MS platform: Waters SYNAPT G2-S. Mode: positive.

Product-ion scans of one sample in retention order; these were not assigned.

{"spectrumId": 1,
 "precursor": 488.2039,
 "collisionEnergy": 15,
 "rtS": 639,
 "mz": [107.937, 139.138, 182.097, 213.052, 244.128, 260.129, 333.148, 339.126, 453.161, 473.307],
 "rel": [100, 76, 85, 69, 63, 57, 76, 57, 58, 63]}

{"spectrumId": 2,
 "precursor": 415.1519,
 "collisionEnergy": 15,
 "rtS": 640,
 "mz": [145.099, 154.121, 186.091, 188.040, 204.101, 207.091, 218.083, 232.094, 233.101, 280.111],
 "rel": [31, 32, 30, 47, 59, 31, 35, 100, 30, 37]}

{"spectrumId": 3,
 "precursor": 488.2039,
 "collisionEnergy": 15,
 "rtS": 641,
 "mz": [121.065, 225.093, 227.106, 238.147, 243.102, 260.124, 305.153, 328.980, 364.652, 471.187],
 "rel": [50, 100, 48, 47, 95, 49, 44, 55, 45, 45]}

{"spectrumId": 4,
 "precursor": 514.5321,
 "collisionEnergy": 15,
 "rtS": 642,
 "mz": [192.927, 240.268, 251.121, 306.155, 414.311, 422.472, 423.472, 424.009, 453.179, 514.533],
 "rel": [14, 33, 10, 11, 9, 46, 17, 10, 10, 100]}

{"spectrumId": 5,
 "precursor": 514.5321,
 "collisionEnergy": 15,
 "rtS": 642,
 "mz": [161.196, 240.269, 298.103, 305.146, 361.138, 365.108, 416.129, 422.471, 423.477, 514.531],
 "rel": [8, 25, 10, 8, 10, 7, 8, 46, 7, 100]}

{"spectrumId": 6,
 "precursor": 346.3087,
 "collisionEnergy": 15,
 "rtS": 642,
 "mz": [105.068, 135.015, 136.063, 163.075, 180.103, 212.026, 254.248, 256.265, 335.742, 346.312],
 "rel": [53, 27, 52, 34, 40, 28, 60, 44, 28, 100]}

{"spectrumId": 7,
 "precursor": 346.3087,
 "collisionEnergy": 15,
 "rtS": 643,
 "mz": [79.053, 91.054, 107.050, 136.057, 136.064, 136.076, 144.082, 211.207, 246.297, 346.311],
 "rel": [50, 63, 55, 46, 49, 50, 56, 59, 100, 74]}

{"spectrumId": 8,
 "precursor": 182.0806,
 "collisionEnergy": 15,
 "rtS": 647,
 "mz": [54.987, 60.998, 73.101, 83.021, 123.876, 125.002, 137.897, 142.949, 177.809, 178.848],
 "rel": [81, 83, 61, 70, 61, 100, 81, 59, 59, 69]}

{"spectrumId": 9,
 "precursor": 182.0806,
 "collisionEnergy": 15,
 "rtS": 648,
 "mz": [61.087, 96.081, 117.067, 123.089, 137.111, 147.181, 147.956, 155.089, 165.068, 165.101],
 "rel": [51, 100, 76, 40, 96, 27, 69, 75, 27, 64]}

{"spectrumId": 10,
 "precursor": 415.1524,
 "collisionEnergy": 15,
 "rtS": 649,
 "mz": [165.999, 168.079, 204.104, 232.091, 232.099, 242.055, 249.125, 260.092, 278.101, 415.156],
 "rel": [80, 59, 62, 51, 100, 51, 73, 96, 45, 73]}

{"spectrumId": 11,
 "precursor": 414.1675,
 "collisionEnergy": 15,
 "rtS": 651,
 "mz": [78.987, 154.086, 161.099, 176.108, 189.092, 203.081, 232.095, 249.125, 254.907, 260.090],
 "rel": [47, 42, 40, 51, 46, 35, 100, 43, 37, 42]}

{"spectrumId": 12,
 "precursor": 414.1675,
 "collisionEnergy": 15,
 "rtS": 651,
 "mz": [119.087, 176.108, 204.100, 205.111, 232.098, 249.123, 292.062, 333.252, 338.070, 380.121],
 "rel": [33, 33, 64, 30, 100, 33, 41, 52, 35, 34]}
